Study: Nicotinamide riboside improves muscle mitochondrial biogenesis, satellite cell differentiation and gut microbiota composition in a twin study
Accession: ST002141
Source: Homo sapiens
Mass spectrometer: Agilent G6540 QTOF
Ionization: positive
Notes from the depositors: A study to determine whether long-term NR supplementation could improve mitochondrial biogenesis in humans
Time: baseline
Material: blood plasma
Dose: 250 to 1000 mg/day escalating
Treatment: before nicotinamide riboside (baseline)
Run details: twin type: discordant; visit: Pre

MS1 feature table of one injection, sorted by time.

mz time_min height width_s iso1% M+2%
272.231 5.26 6.0e2 12 - -
109.076 5.26 4.7e2 16 - -
284.294 5.27 1.2e3 28 - -
156.948 5.27 4.6e2 8 - -
408.368 5.28 1.5e3 82 - -
142.097 5.28 6.5e2 10 - -
513.415 5.28 3.8e2 7 - -
226.162 5.29 7.2e2 8 - -
145.985 5.29 5.8e2 10 - -
336.311 5.29 5.0e2 4 - -
226.190 5.29 4.3e2 6 - -
139.049 5.29 4.1e2 9 - -
359.124 5.30 1.9e3 18 - -
385.121 5.30 1.0e3 2 - -
571.461 5.30 6.1e2 16 - -
256.174 5.30 5.6e2 26 - -
315.086 5.30 4.9e2 9 - -
686.439 5.30 4.9e2 6 - -
408.311 5.30 4.7e2 5 - -
407.333 5.30 4.4e2 31 - -
351.333 5.30 4.3e2 4 - -
198.127 5.31 2.2e3 56 - -
140.069 5.31 1.5e3 13 - -
453.396 5.31 6.4e2 10 - -
330.098 5.31 5.0e2 20 - -
115.086 5.31 4.8e2 5 - -
497.423 5.31 4.8e2 9 - -
224.095 5.31 4.6e2 13 - -
173.079 5.32 1.1e3 18 - -
614.483 5.32 9.4e2 73 - -
559.516 5.32 6.0e2 21 - -
288.089 5.32 5.1e2 12 - -
336.317 5.32 4.5e2 2 - -
557.444 5.32 4.4e2 50 - -
362.020 5.32 4.0e2 2 - -
123.044 5.33 1.9e3 3 - -
119.050 5.33 1.1e3 2 - -
599.236 5.33 7.5e2 4 58 -
528.197 5.33 4.6e2 5 - -
284.004 5.33 4.0e2 2 - -
416.147 5.34 1.4e3 15 43 -
212.147 5.34 1.0e3 41 - -
432.119 5.34 5.8e2 15 - -
334.136 5.34 5.1e2 8 - -
360.126 5.34 4.2e2 16 - -
537.531 5.34 4.1e2 4 - -
266.172 5.35 1.2e3 21 - -
79.990 5.35 7.5e2 7 - -
251.184 5.35 7.0e2 28 - -
221.095 5.35 6.7e2 4 - -
132.102 5.36 1.5e3 11 - -
128.081 5.36 5.4e2 16 - -
474.185 5.36 5.3e2 4 - -
214.253 5.36 4.1e2 5 - -
501.198 5.37 1.7e3 18 - -
172.107 5.37 5.2e2 5 - -
211.068 5.37 4.7e2 8 - -
560.525 5.37 3.8e2 7 - -
276.145 5.38 1.5e3 4 - -
289.069 5.38 6.4e2 8 - -
388.353 5.38 4.7e2 10 - -
446.138 5.38 3.9e2 5 - -
80.948 5.39 1.7e3 13 - -
496.420 5.39 1.4e3 48 - -
406.329 5.39 1.2e3 14 - -
267.178 5.39 6.1e2 4 - -
134.966 5.39 5.4e2 7 - -
171.186 5.39 5.3e2 4 - -
537.538 5.39 4.9e2 4 - -
226.188 5.39 4.4e2 5 - -
59.060 5.39 4.0e2 9 - -
222.113 5.40 9.5e2 33 - -
138.057 5.40 6.3e2 13 - -
556.441 5.41 1.1e3 40 - -
367.140 5.41 7.8e2 7 - -
114.055 5.41 7.7e2 4 - -
569.380 5.41 6.0e2 16 - -
226.158 5.42 7.9e2 8 - -
196.126 5.42 6.1e2 19 - -
156.113 5.42 5.4e2 10 - -
358.305 5.42 3.7e2 13 - -
180.087 5.43 1.7e3 11 - -
193.142 5.43 8.8e2 23 - -
223.153 5.43 8.4e2 23 - -
295.212 5.43 8.1e2 26 - -
82.944 5.43 6.2e2 9 - -
281.195 5.43 6.1e2 26 - -
209.137 5.43 5.1e2 20 - -
457.160 5.43 4.7e2 18 - -
163.058 5.43 3.7e2 4 - -
322.287 5.44 5.8e2 21 - -
472.169 5.44 4.4e2 20 - -
679.505 5.44 4.2e2 7 - -
408.311 5.45 4.7e2 7 - -
221.026 5.46 1.7e3 15 - -
386.125 5.46 1.0e3 15 - -
188.104 5.46 8.6e2 2 - -
394.164 5.46 5.1e2 10 - -
333.300 5.46 4.4e2 9 - -
215.089 5.46 3.7e2 8 - -
227.172 5.47 7.5e2 3 - -
413.266 5.48 1.8e3 21 35 -
685.435 5.48 1.0e3 20 - -
199.101 5.48 9.1e2 7 - -
266.222 5.48 5.5e2 13 - -
375.135 5.48 5.4e2 3 - -
644.495 5.48 4.6e2 33 - -
628.501 5.48 4.2e2 16 44 -
158.092 5.48 3.8e2 28 - -
195.074 5.49 1.9e3 3 - -
145.098 5.49 1.1e3 10 - -
376.296 5.49 7.0e2 6 - -
658.510 5.49 5.3e2 27 - -
212.177 5.49 4.4e2 7 - -
267.179 5.49 3.9e2 5 - -
413.084 5.50 1.5e3 14 - -
199.129 5.50 1.1e3 14 - -
138.058 5.50 5.1e2 10 - -
217.105 5.50 5.1e2 34 - -
156.949 5.50 5.1e2 9 - -
265.118 5.50 5.0e2 17 - -
334.138 5.50 5.0e2 7 - -
244.079 5.50 4.6e2 9 - -
429.052 5.50 4.0e2 5 - -
115.086 5.50 3.8e2 8 - -
133.077 5.51 5.0e2 4 - -
453.396 5.51 4.6e2 6 - -
417.146 5.51 4.2e2 6 - -
251.186 5.52 7.0e2 7 - -
390.105 5.52 6.7e2 7 - -
407.074 5.52 6.1e2 4 - -
231.085 5.52 5.2e2 9 - -
615.487 5.52 4.1e2 15 - -
56.049 5.53 1.3e3 5 - -
412.088 5.53 4.7e2 7 - -
309.225 5.53 4.6e2 6 - -
145.985 5.53 4.6e2 10 - -
513.422 5.53 4.5e2 9 - -
265.023 5.53 4.0e2 7 - -
196.145 5.53 4.0e2 16 - -
161.093 5.54 9.9e2 4 - -
212.174 5.54 7.1e2 7 - -
163.061 5.54 5.2e2 5 - -
266.224 5.54 4.9e2 7 - -
223.155 5.55 7.1e2 20 - -
90.935 5.55 4.1e2 23 - -
173.128 5.56 9.1e2 4 - -
450.318 5.56 7.5e2 2 - -
256.175 5.56 6.3e2 32 - -
242.222 5.56 4.7e2 5 - -
170.128 5.56 3.8e2 4 - -
143.082 5.57 1.8e3 3 - -
150.113 5.58 8.1e2 35 - -
143.049 5.58 6.0e2 4 - -
169.097 5.58 3.9e2 10 - -
572.235 5.58 3.7e2 16 - -
148.003 5.59 2.0e3 3 - -
316.983 5.59 1.8e3 4 - -
295.001 5.59 1.8e3 3 - -
251.037 5.59 1.7e3 2 - -
545.032 5.59 1.6e3 2 - -
441.999 5.59 1.5e3 2 - -
463.981 5.59 1.2e3 3 - -
610.977 5.59 7.0e2 2 - -
567.014 5.60 1.2e3 2 - -
588.993 5.60 8.6e2 2 - -
383.398 5.60 7.5e2 5 - -
272.233 5.60 5.4e2 10 - -
381.341 5.60 5.2e2 3 - -
157.132 5.60 5.1e2 8 - -
469.393 5.61 6.2e2 10 - -
189.087 5.61 4.8e2 3 - -
185.960 5.61 4.0e2 3 - -
155.117 5.61 3.7e2 10 - -
679.515 5.61 3.7e2 4 - -
212.144 5.62 8.8e2 6 - -
237.170 5.62 7.1e2 26 - -
226.160 5.63 6.2e2 4 - -
244.190 5.63 5.8e2 15 - -
305.961 5.63 4.7e2 4 - -
450.317 5.63 4.5e2 4 - -
784.531 5.63 3.8e2 4 - -
497.424 5.64 5.3e2 12 - -
134.966 5.65 5.5e2 15 - -
156.042 5.65 4.6e2 3 - -
156.948 5.65 4.4e2 5 - -
199.130 5.66 1.8e3 6 - -
430.914 5.66 1.2e3 4 - -
361.019 5.66 4.5e2 6 - -
90.976 5.67 2.2e3 3 - -
199.128 5.67 2.0e3 6 - -
158.964 5.67 1.7e3 4 - -
362.927 5.67 1.6e3 4 - -
173.080 5.67 1.3e3 4 - -
144.063 5.67 9.8e2 3 - -
360.323 5.67 9.5e2 3 - -
216.923 5.67 7.1e2 2 - -
333.299 5.67 4.0e2 28 - -
317.056 5.68 7.5e2 5 - -
90.055 5.69 1.4e3 2 - -
